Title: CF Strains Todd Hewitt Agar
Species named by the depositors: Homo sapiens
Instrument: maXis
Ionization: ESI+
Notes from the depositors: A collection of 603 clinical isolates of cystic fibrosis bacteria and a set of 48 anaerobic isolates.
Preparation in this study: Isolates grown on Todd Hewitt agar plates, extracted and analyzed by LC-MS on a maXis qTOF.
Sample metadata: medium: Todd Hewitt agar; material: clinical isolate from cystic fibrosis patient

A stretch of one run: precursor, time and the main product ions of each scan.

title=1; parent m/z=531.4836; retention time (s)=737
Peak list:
picco 90.9726: 132
picco 92.9850: 119
picco 122.1032: 204
picco 123.0408: 130
picco 158.9649: 308
picco 175.0327: 93
picco 176.0625: 130
picco 209.7653: 126
picco 226.9467: 109
picco 240.8358: 93
picco 246.9329: 82
picco 263.0473: 91
picco 271.1694: 85
picco 294.9745: 80
picco 305.1706: 115
picco 311.0888: 135
picco 314.7989: 96
picco 328.3012: 113
picco 329.2280: 78
picco 336.9954: 87
picco 347.1983: 82
picco 355.2491: 119
picco 362.9300: 119
picco 398.1674: 117
picco 457.3155: 126
picco 463.0297: 96
picco 463.3891: 96
picco 475.3749: 106
picco 487.3513: 96
picco 493.3557: 128
picco 499.3745: 100
picco 507.4431: 80
picco 508.9757: 82
picco 529.4074: 82
picco 529.4673: 91
picco 531.4849: 999
END

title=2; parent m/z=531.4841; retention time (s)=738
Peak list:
picco 125.0245: 81
picco 134.0172: 94
picco 135.0042: 85
picco 158.9637: 414
picco 160.0304: 102
picco 162.0460: 103
picco 175.0300: 94
picco 176.0704: 105
picco 177.0769: 85
picco 179.8893: 100
picco 184.8878: 111
picco 224.9832: 100
picco 226.9495: 175
picco 243.1861: 111
picco 246.1400: 87
picco 263.2310: 126
picco 283.1792: 79
picco 286.9551: 103
picco 304.8165: 100
picco 316.8443: 83
picco 327.0561: 94
picco 329.1698: 96
picco 377.1450: 100
picco 406.0121: 119
picco 417.1509: 98
picco 440.9571: 81
picco 485.2295: 111
picco 485.3434: 85
picco 485.4135: 87
picco 486.3073: 81
picco 488.4095: 94
picco 488.9983: 83
picco 524.7344: 90
picco 529.1974: 87
picco 529.2843: 90
picco 531.4870: 999
END

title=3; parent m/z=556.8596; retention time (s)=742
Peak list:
picco 87.0447: 255
picco 90.9756: 246
picco 134.0164: 190
picco 162.0511: 251
picco 164.0590: 246
picco 177.1166: 329
picco 200.9490: 195
picco 215.9749: 225
picco 216.9213: 679
picco 216.9459: 298
picco 218.9199: 506
picco 219.2093: 221
picco 226.9502: 999
picco 230.0266: 355
picco 237.0501: 208
picco 252.9671: 195
picco 269.1273: 333
picco 296.9924: 225
picco 326.7758: 208
picco 352.8922: 290
picco 354.8821: 268
picco 355.9839: 307
picco 386.1491: 264
picco 420.8784: 272
picco 460.9788: 229
picco 486.3820: 199
picco 499.2680: 268
picco 509.5116: 251
picco 513.2318: 277
picco 521.2975: 246
picco 525.0898: 195
picco 553.1464: 216
picco 553.3428: 190
picco 553.4785: 190
picco 553.8386: 281
picco 554.3629: 216
END

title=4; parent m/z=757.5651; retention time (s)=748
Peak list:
picco 51.8998: 137
picco 149.0589: 161
picco 157.1265: 198
picco 174.9531: 140
picco 175.1319: 156
picco 176.0661: 148
picco 177.1147: 182
picco 190.0151: 140
picco 209.0798: 161
picco 216.9179: 214
picco 218.9142: 198
picco 221.0873: 153
picco 226.9493: 233
picco 232.0864: 151
picco 233.9132: 156
picco 281.0446: 153
picco 287.1898: 151
picco 299.0632: 248
picco 300.0859: 140
picco 302.1418: 166
picco 356.9508: 137
picco 359.0331: 283
picco 372.1091: 140
picco 376.8214: 174
picco 379.0861: 143
picco 415.0488: 135
picco 430.9071: 159
picco 453.9529: 140
picco 515.3801: 137
picco 556.8533: 172
picco 645.4349: 161
picco 653.3953: 159
picco 700.4439: 156
picco 702.0389: 151
picco 754.5952: 145
picco 757.5665: 999
END

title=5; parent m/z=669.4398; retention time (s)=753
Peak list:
picco 158.9643: 374
picco 162.0467: 62
picco 163.0022: 77
picco 179.0406: 53
picco 189.0451: 60
picco 191.0319: 58
picco 195.0644: 69
picco 208.8919: 57
picco 216.9282: 103
picco 226.9516: 86
picco 227.9548: 57
picco 229.0126: 67
picco 241.0004: 72
picco 260.1611: 62
picco 261.0693: 70
picco 261.9340: 52
picco 270.9905: 83
picco 311.0130: 77
picco 323.8728: 61
picco 344.1027: 57
picco 352.8007: 57
picco 399.8488: 59
picco 413.2519: 60
picco 431.9553: 56
picco 466.2927: 67
picco 476.0663: 53
picco 533.0573: 55
picco 536.3329: 58
picco 569.0645: 76
picco 598.4811: 55
picco 640.4167: 65
picco 646.4222: 82
picco 646.9429: 81
picco 667.2748: 59
picco 667.4402: 69
picco 669.4395: 999
END

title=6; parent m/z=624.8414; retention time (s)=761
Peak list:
picco 90.9751: 139
picco 123.9371: 123
picco 135.0000: 196
picco 158.9682: 304
picco 159.9643: 102
picco 162.0529: 129
picco 168.8981: 110
picco 176.0700: 131
picco 198.9494: 108
picco 200.1344: 153
picco 212.9723: 125
picco 216.9206: 313
picco 226.9513: 999
picco 227.9528: 110
picco 233.2233: 94
picco 234.9295: 98
picco 254.9807: 98
picco 281.0343: 116
picco 284.8140: 141
picco 284.9029: 133
picco 287.0211: 118
picco 301.2231: 100
picco 317.9301: 104
picco 331.2055: 98
picco 336.9792: 100
picco 354.9627: 118
picco 356.8153: 112
picco 370.9669: 129
picco 377.2457: 94
picco 391.9345: 127
picco 402.9596: 110
picco 445.2778: 100
picco 495.8246: 96
picco 622.0218: 98
picco 622.8451: 123
picco 623.0038: 114
END

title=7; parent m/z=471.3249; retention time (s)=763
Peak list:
picco 82.9428: 146
picco 90.9768: 127
picco 134.9997: 148
picco 150.9258: 127
picco 153.0482: 155
picco 161.0292: 110
picco 175.0288: 91
picco 182.9646: 177
picco 184.1092: 88
picco 200.9503: 136
picco 241.1581: 84
picco 260.1741: 134
picco 284.0410: 112
picco 286.8184: 127
picco 317.6848: 55
picco 328.6844: 76
picco 333.2556: 76
picco 339.1495: 127
picco 341.1257: 103
picco 344.1283: 84
picco 369.2221: 115
picco 405.7529: 122
picco 426.2759: 129
picco 427.2615: 96
picco 428.9890: 105
picco 467.3096: 57
picco 468.4577: 93
picco 469.2712: 98
picco 469.3100: 81
picco 469.3875: 108
picco 469.4177: 108
picco 469.4565: 79
picco 469.8140: 67
picco 471.3244: 999
END

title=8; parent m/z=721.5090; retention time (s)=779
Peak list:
picco 117.0886: 120
picco 122.9466: 61
picco 130.1580: 60
picco 175.0519: 53
picco 200.1504: 56
picco 216.9190: 79
picco 218.9164: 69
picco 226.9542: 80
picco 233.1739: 48
picco 297.2885: 56
picco 298.0293: 50
picco 305.3492: 63
picco 317.9934: 59
picco 337.9684: 56
picco 352.9003: 56
picco 364.9189: 57
picco 378.9695: 53
picco 380.9728: 54
picco 382.8959: 54
picco 418.0873: 50
picco 426.9790: 49
picco 434.2848: 60
picco 444.2884: 67
picco 460.8700: 49
picco 551.3345: 141
picco 552.3264: 70
picco 567.0843: 65
picco 607.3943: 188
picco 663.4610: 155
picco 663.5062: 72
picco 664.4445: 48
picco 666.7515: 64
picco 683.4420: 61
picco 684.7864: 53
picco 685.4386: 999
picco 686.4301: 123
END

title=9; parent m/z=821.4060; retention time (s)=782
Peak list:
picco 132.0966: 81
picco 156.1090: 85
picco 156.1362: 191
picco 158.0948: 168
picco 158.1522: 76
picco 158.9583: 107
picco 171.9377: 95
picco 226.9510: 148
picco 243.9461: 99
picco 256.8422: 79
picco 261.1612: 84
picco 310.0237: 76
picco 311.9237: 90
picco 313.0341: 81
picco 329.0579: 82
picco 350.8787: 73
picco 352.8886: 79
picco 353.8939: 78
picco 379.9045: 73
picco 412.8581: 81
picco 419.9733: 75
picco 440.2017: 71
picco 445.0532: 71
picco 447.9011: 75
picco 470.9942: 101
picco 480.8384: 71
picco 483.1035: 82
picco 553.8757: 71
picco 613.7870: 98
picco 685.4368: 999
picco 685.5280: 79
picco 686.4355: 538
picco 687.4368: 81
picco 688.4392: 87
picco 706.5309: 78
picco 720.7043: 81
END

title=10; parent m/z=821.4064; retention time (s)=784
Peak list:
picco 156.1361: 39
picco 158.1548: 31
picco 158.1909: 40
picco 158.9658: 37
picco 160.1058: 41
picco 165.1173: 43
picco 216.9282: 36
picco 226.9513: 42
picco 400.9884: 33
picco 458.2849: 36
picco 459.8524: 45
picco 527.8353: 33
picco 529.0005: 30
picco 541.8755: 33
picco 617.9211: 41
picco 628.9400: 37
picco 636.9872: 37
picco 663.4565: 35
picco 665.5781: 45
picco 685.2666: 54
picco 685.4331: 999
picco 686.4379: 469
picco 686.5191: 36
picco 687.4500: 127
picco 689.7910: 35
picco 691.2485: 30
picco 703.4114: 31
picco 753.4186: 31
picco 818.6409: 33
END

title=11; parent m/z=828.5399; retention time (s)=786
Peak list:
picco 85.0238: 124
picco 124.0846: 214
picco 165.1152: 144
picco 166.0977: 999
picco 167.0911: 93
picco 167.1269: 280
picco 169.1326: 144
picco 184.0685: 77
picco 197.0733: 88
picco 216.9137: 88
picco 252.8691: 138
picco 284.9214: 104
picco 328.8525: 81
picco 352.8963: 79
picco 370.9878: 68
picco 382.1320: 77
picco 394.9450: 122
picco 422.8887: 126
picco 487.1319: 81
picco 587.4901: 63
picco 607.3766: 79
picco 607.4163: 56
picco 634.4163: 59
picco 663.4586: 142
picco 664.4558: 57
picco 685.4286: 264
picco 686.4447: 208
picco 687.4383: 97
picco 687.6421: 88
picco 701.0571: 61
picco 701.3993: 70
picco 702.4000: 72
picco 760.4835: 84
picco 761.4981: 70
picco 762.5042: 86
picco 825.5381: 111
END

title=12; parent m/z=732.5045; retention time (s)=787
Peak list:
picco 167.9809: 41
picco 195.2474: 67
picco 226.9468: 65
picco 268.9584: 47
picco 271.1930: 43
picco 273.2035: 41
picco 314.1862: 43
picco 336.9379: 35
picco 354.4374: 39
picco 371.1726: 39
picco 388.8658: 45
picco 389.8543: 50
picco 457.8567: 40
picco 495.2795: 41
picco 543.2433: 42
picco 552.3330: 40
picco 607.3883: 106
picco 608.3901: 35
picco 626.8449: 43
picco 641.3768: 58
picco 663.4467: 35
picco 664.0579: 37
picco 685.4297: 42
picco 686.4333: 118
picco 687.0706: 41
picco 687.4436: 999
picco 687.8148: 36
picco 688.2354: 36
picco 688.4478: 346
picco 688.9268: 71
picco 688.9894: 39
picco 689.4451: 217
picco 693.9869: 42
picco 707.4740: 50
picco 729.4478: 38
picco 729.5069: 44
END

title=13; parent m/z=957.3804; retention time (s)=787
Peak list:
picco 90.9745: 77
picco 131.0005: 118
picco 158.9651: 218
picco 183.0552: 79
picco 184.8829: 81
picco 216.9260: 84
picco 226.9503: 999
picco 226.9980: 109
picco 227.9538: 94
picco 228.9219: 60
picco 244.8388: 69
picco 245.8412: 87
picco 252.8696: 82
picco 290.1097: 65
picco 290.1978: 71
picco 291.1502: 59
picco 294.9364: 431
picco 295.9355: 74
picco 298.2380: 82
picco 298.9284: 97
picco 326.9276: 82
picco 342.1946: 77
picco 457.0829: 62
picco 482.0662: 64
picco 498.9317: 72
picco 515.7762: 62
picco 545.3628: 65
picco 546.0129: 69
picco 586.9664: 86
picco 602.4063: 74
picco 616.8808: 86
picco 653.1405: 79
picco 685.4340: 322
picco 686.4230: 228
picco 687.4249: 97
picco 952.6210: 92
END

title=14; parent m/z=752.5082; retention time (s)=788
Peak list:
picco 86.0961: 129
picco 90.0875: 227
picco 145.0199: 108
picco 200.1190: 150
picco 216.9201: 96
picco 242.9202: 100
picco 257.1043: 108
picco 261.2295: 102
picco 294.9377: 90
picco 311.9246: 134
picco 344.8658: 98
picco 352.8970: 144
picco 419.7546: 140
picco 437.2800: 106
picco 445.7972: 81
picco 478.8368: 88
picco 494.9920: 94
picco 495.2719: 100
picco 496.2755: 85
picco 497.2635: 92
picco 551.3239: 281
picco 607.3927: 198
picco 608.3917: 104
picco 609.4138: 152
picco 617.5184: 96
picco 663.4549: 167
picco 665.4586: 127
picco 684.9202: 127
picco 685.2324: 96
picco 685.4368: 999
picco 685.7216: 85
picco 686.4403: 732
picco 687.4406: 246
picco 700.5643: 85
picco 703.5666: 102
picco 749.5356: 88
END

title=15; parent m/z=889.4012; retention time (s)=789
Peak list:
picco 90.9748: 155
picco 126.0716: 165
picco 158.9658: 598
picco 159.9829: 139
picco 177.2068: 181
picco 184.0920: 155
picco 222.1243: 217
picco 226.1420: 184
picco 226.9512: 999
picco 227.1326: 171
picco 227.9550: 168
picco 229.1203: 142
picco 229.1435: 217
picco 231.1181: 191
picco 231.1453: 139
picco 232.1271: 136
picco 294.9272: 217
picco 294.9490: 158
picco 308.9018: 152
picco 312.0437: 220
picco 344.9209: 158
picco 354.0255: 149
picco 412.8589: 155
picco 420.8908: 181
picco 422.8839: 168
picco 488.8650: 168
picco 499.9041: 142
picco 516.0015: 145
picco 516.9276: 175
picco 548.7239: 152
picco 598.6255: 165
picco 664.1495: 158
picco 685.4383: 259
picco 686.4459: 410
picco 687.4173: 152
picco 787.9153: 158
END

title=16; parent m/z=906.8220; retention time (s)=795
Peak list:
picco 90.9793: 100
picco 106.9534: 96
picco 124.0327: 103
picco 124.0876: 114
picco 164.0041: 102
picco 173.1780: 105
picco 178.0727: 103
picco 200.9459: 116
picco 206.0266: 131
picco 216.9398: 98
picco 226.9520: 314
picco 232.8994: 137
picco 242.2823: 999
picco 243.2894: 152
picco 244.1571: 112
picco 244.2845: 205
picco 247.1600: 273
picco 315.0913: 98
picco 317.8923: 102
picco 362.9236: 510
picco 362.9940: 110
picco 428.9381: 100
picco 430.9135: 275
picco 431.9282: 107
picco 441.2365: 119
picco 551.3355: 135
picco 607.3837: 205
picco 607.8174: 119
picco 608.3223: 107
picco 634.8776: 121
picco 663.4418: 100
picco 664.4489: 121
picco 702.8740: 112
picco 788.7839: 103
picco 836.6379: 130
picco 851.6837: 103
END
